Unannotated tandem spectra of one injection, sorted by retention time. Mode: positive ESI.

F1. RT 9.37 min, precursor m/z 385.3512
peak_mz 385.3517, height 1.00; peak_mz 97.0662, height 0.22; peak_mz 88.0961, height 0.07; peak_mz 109.0717, height 0.07; peak_mz 383.3060, height 0.07; peak_mz 383.3272, height 0.07; peak_mz 383.3741, height 0.06; peak_mz 339.3538, height 0.05; peak_mz 179.1841, height 0.05; peak_mz 95.0870, height 0.05;
peak_mz 338.3569, height 0.04; peak_mz 368.2625, height 0.04; peak_mz 147.1222, height 0.04; peak_mz 315.0491, height 0.03; peak_mz 291.3634, height 0.02; peak_mz 366.2029, height 0.02

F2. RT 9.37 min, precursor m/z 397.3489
peak_mz 397.3434, height 1.00; peak_mz 395.3622, height 0.19; peak_mz 123.1208, height 0.14; peak_mz 187.1304, height 0.08; peak_mz 287.2666, height 0.08; peak_mz 177.1660, height 0.07; peak_mz 196.1081, height 0.07; peak_mz 236.2049, height 0.06; peak_mz 338.0958, height 0.06; peak_mz 125.1361, height 0.06;
peak_mz 213.1907, height 0.06; peak_mz 179.1888, height 0.06; peak_mz 111.1043, height 0.06; peak_mz 139.1469, height 0.06; peak_mz 203.1812, height 0.06; peak_mz 256.2117, height 0.06; peak_mz 173.1226, height 0.06; peak_mz 161.1350, height 0.05; peak_mz 176.1101, height 0.05; peak_mz 215.1396, height 0.05;
peak_mz 255.1996, height 0.05; peak_mz 119.0890, height 0.05; peak_mz 225.1635, height 0.05; peak_mz 289.3077, height 0.05; peak_mz 163.1108, height 0.04; peak_mz 261.2546, height 0.04; peak_mz 353.3120, height 0.04; peak_mz 133.0973, height 0.04; peak_mz 167.1015, height 0.04; peak_mz 337.1198, height 0.04;
peak_mz 95.0843, height 0.04; peak_mz 200.1636, height 0.04; peak_mz 251.1745, height 0.04; peak_mz 202.1636, height 0.04; peak_mz 262.2594, height 0.04; peak_mz 338.2969, height 0.04

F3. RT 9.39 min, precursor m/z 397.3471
peak_mz 397.3515, height 1.00; peak_mz 395.3705, height 0.12; peak_mz 337.1103, height 0.11; peak_mz 153.1372, height 0.08; peak_mz 167.0880, height 0.07; peak_mz 97.0989, height 0.07; peak_mz 288.2942, height 0.07; peak_mz 253.1865, height 0.07; peak_mz 187.1583, height 0.06; peak_mz 85.1032, height 0.06;
peak_mz 214.1715, height 0.06; peak_mz 163.1497, height 0.06; peak_mz 159.1249, height 0.06; peak_mz 161.1352, height 0.06; peak_mz 175.1118, height 0.06; peak_mz 149.1358, height 0.05; peak_mz 160.1132, height 0.05; peak_mz 179.1748, height 0.05; peak_mz 203.1814, height 0.05; peak_mz 205.1959, height 0.05;
peak_mz 114.0954, height 0.05; peak_mz 151.1404, height 0.05; peak_mz 287.1947, height 0.05; peak_mz 147.1311, height 0.05; peak_mz 173.0921, height 0.05; peak_mz 373.2961, height 0.04; peak_mz 178.1667, height 0.04; peak_mz 171.1476, height 0.04; peak_mz 261.2603, height 0.04; peak_mz 289.2770, height 0.04;
peak_mz 199.1477, height 0.04; peak_mz 157.1138, height 0.03; peak_mz 394.6613, height 0.03; peak_mz 301.2726, height 0.03

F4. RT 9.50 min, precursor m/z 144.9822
peak_mz 121.9655, height 1.00; peak_mz 144.9854, height 0.87; peak_mz 121.9380, height 0.22; peak_mz 135.9501, height 0.11; peak_mz 86.0663, height 0.10; peak_mz 122.1057, height 0.03

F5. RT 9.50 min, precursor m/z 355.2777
peak_mz 355.2759, height 1.00; peak_mz 298.2446, height 0.13; peak_mz 336.2486, height 0.09; peak_mz 168.8964, height 0.05; peak_mz 101.0500, height 0.04

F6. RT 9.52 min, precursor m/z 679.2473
peak_mz 365.1332, height 1.00; peak_mz 337.1009, height 0.64; peak_mz 337.0710, height 0.18; peak_mz 365.0666, height 0.15; peak_mz 366.1338, height 0.13; peak_mz 677.5201, height 0.11; peak_mz 338.1091, height 0.09; peak_mz 366.0721, height 0.06; peak_mz 233.0717, height 0.05; peak_mz 677.5917, height 0.05;
peak_mz 366.0406, height 0.05; peak_mz 379.2425, height 0.04; peak_mz 166.0515, height 0.04; peak_mz 368.3683, height 0.04; peak_mz 309.2607, height 0.04; peak_mz 495.2265, height 0.04; peak_mz 177.1701, height 0.04; peak_mz 391.2372, height 0.04; peak_mz 339.0939, height 0.04; peak_mz 240.1393, height 0.04;
peak_mz 249.1634, height 0.04; peak_mz 340.1979, height 0.04; peak_mz 365.1919, height 0.04; peak_mz 243.1423, height 0.03; peak_mz 561.3821, height 0.03; peak_mz 173.1575, height 0.03; peak_mz 285.1472, height 0.03; peak_mz 381.2248, height 0.03; peak_mz 457.3429, height 0.03; peak_mz 147.1131, height 0.03;
peak_mz 643.5543, height 0.03; peak_mz 307.1844, height 0.03; peak_mz 101.0599, height 0.03; peak_mz 109.1068, height 0.03; peak_mz 271.2450, height 0.03; peak_mz 379.1753, height 0.03

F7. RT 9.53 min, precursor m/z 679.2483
peak_mz 365.1378, height 1.00; peak_mz 337.1033, height 0.58; peak_mz 338.1115, height 0.19; peak_mz 366.1429, height 0.18; peak_mz 365.0745, height 0.12; peak_mz 677.5141, height 0.09; peak_mz 366.0843, height 0.09; peak_mz 317.2175, height 0.04; peak_mz 210.1103, height 0.04; peak_mz 337.0398, height 0.04;
peak_mz 677.2495, height 0.03; peak_mz 339.1146, height 0.03; peak_mz 177.1157, height 0.03; peak_mz 209.1168, height 0.03; peak_mz 233.1748, height 0.03; peak_mz 399.1913, height 0.03; peak_mz 636.3885, height 0.03; peak_mz 319.1843, height 0.03; peak_mz 379.2332, height 0.03; peak_mz 591.9028, height 0.03;
peak_mz 279.2251, height 0.03; peak_mz 243.0909, height 0.03; peak_mz 425.3589, height 0.03; peak_mz 675.5848, height 0.03; peak_mz 367.1349, height 0.03; peak_mz 392.2542, height 0.03; peak_mz 399.3196, height 0.03; peak_mz 383.1601, height 0.03; peak_mz 398.2475, height 0.03; peak_mz 133.0847, height 0.02;
peak_mz 340.1132, height 0.02; peak_mz 539.1481, height 0.02; peak_mz 411.3614, height 0.02; peak_mz 223.0753, height 0.02; peak_mz 367.2357, height 0.02; peak_mz 422.2936, height 0.02

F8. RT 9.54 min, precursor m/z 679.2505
peak_mz 365.1337, height 1.00; peak_mz 337.1078, height 0.53; peak_mz 366.1390, height 0.19; peak_mz 677.5321, height 0.06; peak_mz 677.4924, height 0.05; peak_mz 367.1491, height 0.04; peak_mz 677.4463, height 0.04; peak_mz 495.2771, height 0.04; peak_mz 338.0929, height 0.04; peak_mz 365.0302, height 0.03;
peak_mz 223.1474, height 0.03; peak_mz 175.1101, height 0.03; peak_mz 217.1431, height 0.03; peak_mz 297.1741, height 0.03; peak_mz 369.2367, height 0.03; peak_mz 245.0837, height 0.03; peak_mz 290.1931, height 0.03; peak_mz 381.2667, height 0.03; peak_mz 255.2158, height 0.03; peak_mz 297.3615, height 0.03;
peak_mz 237.1527, height 0.03; peak_mz 378.3330, height 0.03; peak_mz 385.2392, height 0.03; peak_mz 151.0740, height 0.03; peak_mz 329.2510, height 0.03; peak_mz 364.8873, height 0.03; peak_mz 366.0788, height 0.03; peak_mz 173.1346, height 0.02; peak_mz 174.1275, height 0.02; peak_mz 646.5321, height 0.02;
peak_mz 251.1783, height 0.02; peak_mz 267.1584, height 0.02; peak_mz 395.2897, height 0.02; peak_mz 441.2926, height 0.02; peak_mz 234.0829, height 0.02; peak_mz 335.2537, height 0.02

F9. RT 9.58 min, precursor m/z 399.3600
peak_mz 399.3596, height 1.00; peak_mz 397.3493, height 0.16; peak_mz 109.0690, height 0.16; peak_mz 265.1317, height 0.14; peak_mz 256.2316, height 0.14; peak_mz 246.1976, height 0.14; peak_mz 175.1356, height 0.13; peak_mz 301.1933, height 0.12; peak_mz 111.1183, height 0.11; peak_mz 163.1011, height 0.11;
peak_mz 169.1010, height 0.11; peak_mz 382.3596, height 0.11; peak_mz 191.1763, height 0.10; peak_mz 271.2417, height 0.10; peak_mz 273.2236, height 0.10; peak_mz 164.0769, height 0.10; peak_mz 163.0780, height 0.09; peak_mz 199.1042, height 0.09; peak_mz 204.1521, height 0.08; peak_mz 381.3558, height 0.08;
peak_mz 303.2953, height 0.08; peak_mz 282.8481, height 0.07; peak_mz 323.2881, height 0.07; peak_mz 397.2290, height 0.07; peak_mz 95.0848, height 0.06; peak_mz 199.0851, height 0.06

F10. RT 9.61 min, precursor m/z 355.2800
peak_mz 313.1274, height 1.00; peak_mz 353.2620, height 0.80; peak_mz 178.9037, height 0.78; peak_mz 118.0833, height 0.68; peak_mz 260.0740, height 0.41

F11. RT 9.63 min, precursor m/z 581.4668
peak_mz 581.4716, height 1.00; peak_mz 562.5266, height 0.09; peak_mz 262.2456, height 0.07; peak_mz 562.4999, height 0.06; peak_mz 177.1239, height 0.04; peak_mz 221.2296, height 0.03; peak_mz 201.1555, height 0.03; peak_mz 227.2085, height 0.03; peak_mz 544.5244, height 0.03; peak_mz 271.2314, height 0.03;
peak_mz 279.1815, height 0.03; peak_mz 562.4540, height 0.03; peak_mz 420.3492, height 0.03; peak_mz 167.1082, height 0.03; peak_mz 579.4972, height 0.03; peak_mz 133.0852, height 0.03; peak_mz 250.2141, height 0.03; peak_mz 264.2782, height 0.03; peak_mz 281.2723, height 0.03; peak_mz 411.3518, height 0.02;
peak_mz 563.5227, height 0.02; peak_mz 579.4550, height 0.02; peak_mz 446.3648, height 0.02; peak_mz 261.1904, height 0.02; peak_mz 228.1900, height 0.02; peak_mz 263.2228, height 0.02; peak_mz 578.4857, height 0.02; peak_mz 283.2619, height 0.02; peak_mz 255.1781, height 0.02; peak_mz 481.4362, height 0.02;
peak_mz 564.4547, height 0.02; peak_mz 578.4448, height 0.02; peak_mz 577.2648, height 0.02; peak_mz 575.5710, height 0.01; peak_mz 579.3564, height 0.01; peak_mz 252.2595, height 0.01

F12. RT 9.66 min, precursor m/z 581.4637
peak_mz 562.5239, height 1.00; peak_mz 262.2633, height 0.60; peak_mz 228.1910, height 0.45; peak_mz 545.5212, height 0.35; peak_mz 263.2583, height 0.34; peak_mz 411.3212, height 0.33; peak_mz 109.0702, height 0.31; peak_mz 562.4786, height 0.30; peak_mz 227.1974, height 0.29; peak_mz 563.5068, height 0.29;
peak_mz 121.1032, height 0.26; peak_mz 244.9829, height 0.25; peak_mz 280.1973, height 0.25; peak_mz 313.2286, height 0.25; peak_mz 233.2253, height 0.24; peak_mz 293.2158, height 0.24; peak_mz 239.1769, height 0.24; peak_mz 101.0612, height 0.23; peak_mz 255.1246, height 0.23; peak_mz 515.6846, height 0.23;
peak_mz 237.0278, height 0.22; peak_mz 235.1675, height 0.20; peak_mz 250.2402, height 0.19; peak_mz 579.5524, height 0.19; peak_mz 544.5093, height 0.18; peak_mz 578.5248, height 0.18; peak_mz 250.1928, height 0.17; peak_mz 262.2337, height 0.17; peak_mz 561.5253, height 0.16; peak_mz 341.2827, height 0.16;
peak_mz 579.4917, height 0.12; peak_mz 577.2767, height 0.08; peak_mz 374.3541, height 0.07

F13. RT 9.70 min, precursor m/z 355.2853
peak_mz 355.2802, height 1.00; peak_mz 353.2602, height 0.06; peak_mz 353.2401, height 0.06; peak_mz 353.2055, height 0.04

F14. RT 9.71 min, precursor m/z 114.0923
peak_mz 114.0941, height 1.00; peak_mz 113.0630, height 0.20; peak_mz 113.0885, height 0.16; peak_mz 113.9350, height 0.07

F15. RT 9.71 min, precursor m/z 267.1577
peak_mz 101.0585, height 1.00; peak_mz 249.1482, height 0.64; peak_mz 200.0008, height 0.34; peak_mz 151.0220, height 0.30; peak_mz 183.8752, height 0.30

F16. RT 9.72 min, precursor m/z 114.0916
peak_mz 114.0911, height 1.00; peak_mz 114.0546, height 0.23; peak_mz 114.0671, height 0.17

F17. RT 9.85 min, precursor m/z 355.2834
peak_mz 355.2797, height 1.00; peak_mz 303.2241, height 0.09; peak_mz 312.1342, height 0.09; peak_mz 172.1352, height 0.04

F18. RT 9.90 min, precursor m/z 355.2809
peak_mz 311.1811, height 1.00; peak_mz 346.3939, height 0.89; peak_mz 101.0737, height 0.82; peak_mz 194.0570, height 0.71; peak_mz 239.9876, height 0.64; peak_mz 353.1787, height 0.40; peak_mz 352.1099, height 0.39

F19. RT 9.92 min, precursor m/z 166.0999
peak_mz 148.0619, height 1.00; peak_mz 83.0515, height 0.93; peak_mz 124.0510, height 0.80; peak_mz 124.0778, height 0.77; peak_mz 124.0932, height 0.74

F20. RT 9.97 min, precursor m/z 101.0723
peak_mz 101.0719, height 1.00; peak_mz 98.9435, height 0.13; peak_mz 90.9375, height 0.12; peak_mz 74.9498, height 0.07; peak_mz 94.9469, height 0.07

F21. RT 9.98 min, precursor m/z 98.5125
peak_mz 88.0038, height 1.00; peak_mz 96.0081, height 0.69; peak_mz 87.9764, height 0.56; peak_mz 87.0089, height 0.48; peak_mz 90.9438, height 0.46; peak_mz 81.9304, height 0.35

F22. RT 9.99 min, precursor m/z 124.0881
peak_mz 124.0892, height 1.00; peak_mz 113.9677, height 0.30; peak_mz 84.9633, height 0.14; peak_mz 115.9605, height 0.13; peak_mz 115.9386, height 0.09; peak_mz 116.9778, height 0.09; peak_mz 102.9748, height 0.08; peak_mz 114.9697, height 0.07; peak_mz 84.9356, height 0.07; peak_mz 107.0628, height 0.07;
peak_mz 108.9622, height 0.05; peak_mz 92.9468, height 0.02

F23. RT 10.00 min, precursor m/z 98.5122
peak_mz 98.5124, height 1.00; peak_mz 87.0055, height 0.42; peak_mz 89.5070, height 0.29; peak_mz 97.0117, height 0.21

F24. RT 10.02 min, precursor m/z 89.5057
peak_mz 87.0042, height 1.00; peak_mz 77.9949, height 0.11

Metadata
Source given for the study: environmental samples
Acquired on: maXis
Study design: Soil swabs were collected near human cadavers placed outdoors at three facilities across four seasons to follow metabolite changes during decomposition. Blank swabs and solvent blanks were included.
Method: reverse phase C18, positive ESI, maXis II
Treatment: cadaver decomposition
Setting: temperate forest facility
Material: soil swab near human cadaver
Project: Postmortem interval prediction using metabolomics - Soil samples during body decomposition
